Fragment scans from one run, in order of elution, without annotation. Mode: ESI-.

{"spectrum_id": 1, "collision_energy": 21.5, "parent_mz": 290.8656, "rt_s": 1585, "peaks": [[112.984,8],[164.888,9],[258.875,100],[290.866,5]]}

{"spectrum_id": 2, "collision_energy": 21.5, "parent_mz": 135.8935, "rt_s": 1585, "peaks": [[63.967,4],[93.033,4],[93.044,9],[96.103,4],[98.023,4],[109.921,4],[135.893,100]]}

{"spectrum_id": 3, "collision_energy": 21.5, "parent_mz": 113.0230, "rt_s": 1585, "peaks": [[68.994,100]]}

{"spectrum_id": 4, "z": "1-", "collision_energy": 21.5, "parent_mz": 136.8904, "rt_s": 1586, "peaks": [[93.033,8],[93.044,4],[136.890,100]]}

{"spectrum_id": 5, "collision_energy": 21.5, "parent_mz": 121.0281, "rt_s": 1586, "peaks": [[54.793,3],[55.335,3],[61.543,3],[70.223,14],[70.227,14],[104.689,3],[116.078,3],[121.028,100]]}

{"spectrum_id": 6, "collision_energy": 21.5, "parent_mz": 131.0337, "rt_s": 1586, "peaks": [[85.064,12],[87.044,50],[98.938,11],[99.924,47],[113.023,9],[113.925,100],[131.033,23]]}

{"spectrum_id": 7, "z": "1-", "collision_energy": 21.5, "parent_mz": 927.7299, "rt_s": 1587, "peaks": [[67.948,89],[335.957,100],[348.251,93],[352.370,80],[843.379,99]]}

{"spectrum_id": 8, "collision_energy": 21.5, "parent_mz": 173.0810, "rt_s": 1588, "peaks": [[59.012,8],[111.080,42],[129.878,38],[173.081,100]]}

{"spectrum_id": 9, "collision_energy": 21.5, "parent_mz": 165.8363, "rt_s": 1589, "peaks": [[58.086,5],[95.956,5],[131.938,5],[165.836,100]]}

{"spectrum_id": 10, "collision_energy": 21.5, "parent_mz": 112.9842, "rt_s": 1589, "peaks": [[68.994,100],[112.984,10]]}

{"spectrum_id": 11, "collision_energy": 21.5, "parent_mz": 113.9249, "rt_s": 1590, "peaks": [[68.994,100],[69.998,89],[97.930,10],[113.925,80]]}

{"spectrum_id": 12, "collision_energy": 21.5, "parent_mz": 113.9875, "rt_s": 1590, "peaks": [[59.049,5],[68.994,100],[69.998,94],[97.930,7],[113.987,16]]}

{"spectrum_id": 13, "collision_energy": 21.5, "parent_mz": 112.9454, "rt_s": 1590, "peaks": [[68.994,100]]}

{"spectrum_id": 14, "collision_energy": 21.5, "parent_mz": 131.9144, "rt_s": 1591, "peaks": [[99.924,10],[100.932,5],[115.919,100]]}

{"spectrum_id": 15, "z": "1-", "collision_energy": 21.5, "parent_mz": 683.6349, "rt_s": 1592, "peaks": [[75.961,7],[213.161,3],[639.648,5],[683.635,100]]}

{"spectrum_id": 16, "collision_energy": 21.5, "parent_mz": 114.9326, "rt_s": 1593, "peaks": [[68.994,31],[97.930,10],[99.924,47],[114.933,100]]}

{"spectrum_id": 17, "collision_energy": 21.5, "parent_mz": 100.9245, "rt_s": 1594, "peaks": [[70.087,25],[100.924,100]]}

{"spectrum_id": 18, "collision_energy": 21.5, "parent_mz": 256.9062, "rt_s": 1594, "peaks": [[105.926,6],[112.984,6],[162.887,12],[165.171,5],[198.864,100],[240.205,6]]}

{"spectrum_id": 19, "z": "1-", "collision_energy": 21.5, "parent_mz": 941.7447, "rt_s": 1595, "peaks": [[75.894,71],[333.913,80],[334.848,83],[358.702,79],[567.646,100],[571.879,90]]}

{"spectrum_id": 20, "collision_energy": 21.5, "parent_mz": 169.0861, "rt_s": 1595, "peaks": [[71.049,11],[125.096,100],[169.086,35]]}

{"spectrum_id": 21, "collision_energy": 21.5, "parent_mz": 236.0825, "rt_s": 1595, "peaks": [[91.930,33],[103.919,26],[109.941,13],[113.959,13],[168.993,13],[174.008,29],[176.024,94],[178.040,100],[204.940,13],[236.080,52]]}

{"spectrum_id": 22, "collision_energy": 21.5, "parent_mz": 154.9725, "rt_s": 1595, "peaks": [[58.990,14],[60.986,26],[68.994,20],[111.080,8],[112.984,100],[124.938,4]]}

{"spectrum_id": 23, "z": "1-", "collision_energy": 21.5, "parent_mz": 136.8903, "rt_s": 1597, "peaks": [[93.033,11],[93.044,4],[136.890,100]]}

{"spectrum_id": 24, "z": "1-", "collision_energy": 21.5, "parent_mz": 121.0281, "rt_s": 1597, "peaks": [[61.299,4],[61.560,3],[70.858,4],[70.864,19],[70.867,5],[98.976,3],[107.756,4],[121.028,100]]}

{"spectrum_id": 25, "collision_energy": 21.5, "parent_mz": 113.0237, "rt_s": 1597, "peaks": [[68.994,100]]}

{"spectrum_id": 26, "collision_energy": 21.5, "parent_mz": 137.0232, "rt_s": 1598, "peaks": [[93.033,100],[93.044,47],[137.023,84]]}

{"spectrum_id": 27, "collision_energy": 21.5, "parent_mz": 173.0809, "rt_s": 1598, "peaks": [[59.012,14],[99.924,8],[111.080,48],[129.877,12],[173.081,100]]}

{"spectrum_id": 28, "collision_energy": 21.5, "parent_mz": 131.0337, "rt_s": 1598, "peaks": [[85.064,15],[87.044,51],[99.924,40],[113.925,100],[131.034,41]]}

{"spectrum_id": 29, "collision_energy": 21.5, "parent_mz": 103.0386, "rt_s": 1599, "peaks": [[57.033,100],[59.049,32],[77.892,7],[103.038,33]]}

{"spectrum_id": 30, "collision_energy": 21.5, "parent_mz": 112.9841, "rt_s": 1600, "peaks": [[68.994,100],[112.984,11]]}

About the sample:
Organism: Solanum lycopersicum
MS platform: Thermo Q Exactive Plus Orbitrap
Method: C30 reversed phase, negative mode
Strain: Moneymaker
Material: roots
Treatment: control (no waterlogging)
Extract: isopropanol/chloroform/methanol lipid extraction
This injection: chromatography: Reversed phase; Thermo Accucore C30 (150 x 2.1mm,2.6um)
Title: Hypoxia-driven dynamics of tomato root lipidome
